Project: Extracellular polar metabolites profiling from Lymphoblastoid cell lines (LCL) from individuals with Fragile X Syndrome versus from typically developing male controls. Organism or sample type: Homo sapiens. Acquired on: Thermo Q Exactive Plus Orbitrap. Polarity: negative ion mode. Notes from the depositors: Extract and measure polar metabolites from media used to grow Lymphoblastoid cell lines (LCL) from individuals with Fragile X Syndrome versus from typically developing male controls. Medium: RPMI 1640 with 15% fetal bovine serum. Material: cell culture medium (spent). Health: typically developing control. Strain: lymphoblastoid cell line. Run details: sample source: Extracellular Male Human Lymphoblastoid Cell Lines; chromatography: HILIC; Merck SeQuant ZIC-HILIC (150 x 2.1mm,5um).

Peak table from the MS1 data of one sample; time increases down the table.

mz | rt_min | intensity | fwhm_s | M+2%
151.061 | 11.93 | 6.2e4 | 10 | -
176.057 | 11.93 | 5.6e4 | 20 | -
107.036 | 11.93 | 5.5e4 | 19 | -
117.045 | 11.93 | 5.1e4 | 13 | -
177.041 | 11.93 | 5.0e4 | 13 | -
215.093 | 11.93 | 5.0e4 | 18 | -
190.061 | 11.93 | 4.8e4 | 60 | -
212.057 | 11.93 | 4.6e4 | 15 | -
176.941 | 11.98 | 6.6e4 | 42 | -
165.077 | 11.98 | 6.2e4 | 9 | -
101.034 | 11.98 | 4.9e4 | 73 | -
159.113 | 12.01 | 1.6e5 | 22 | -
94.003 | 12.01 | 9.1e4 | 9 | -
160.892 | 12.03 | 5.3e4 | 131 | -
228.931 | 12.06 | 6.4e4 | 44 | -
224.915 | 12.06 | 6.3e4 | 39 | -
134.893 | 12.08 | 3.7e5 | 70 | -
135.894 | 12.08 | 5.6e4 | 35 | -
136.890 | 12.10 | 1.2e5 | 67 | -
90.008 | 12.13 | 4.0e5 | 26 | -
199.073 | 12.13 | 6.2e4 | 7 | -
117.020 | 12.13 | 6.0e4 | 7 | -
136.948 | 12.13 | 4.8e4 | 47 | -
162.077 | 12.15 | 5.7e4 | 7 | -
90.922 | 12.18 | 6.5e4 | 73 | -
162.959 | 12.23 | 1.2e5 | 53 | -
96.976 | 12.25 | 1.4e5 | 35 | -
158.943 | 12.32 | 9.9e4 | 50 | -
237.871 | 12.32 | 7.7e4 | 80 | -
180.957 | 12.35 | 6.4e4 | 41 | -
323.146 | 12.35 | 5.5e4 | 17 | -
485.199 | 12.35 | 4.9e4 | 16 | -
149.035 | 12.37 | 5.4e4 | 9 | -
185.046 | 12.37 | 5.3e4 | 7 | -
132.019 | 12.37 | 5.0e4 | 10 | -
118.003 | 12.37 | 4.8e4 | 10 | -
148.062 | 12.37 | 4.7e4 | 4 | -
96.976 | 12.40 | 1.8e5 | 15 | -
272.883 | 12.40 | 1.1e5 | 66 | -
242.873 | 12.40 | 4.9e4 | 70 | -
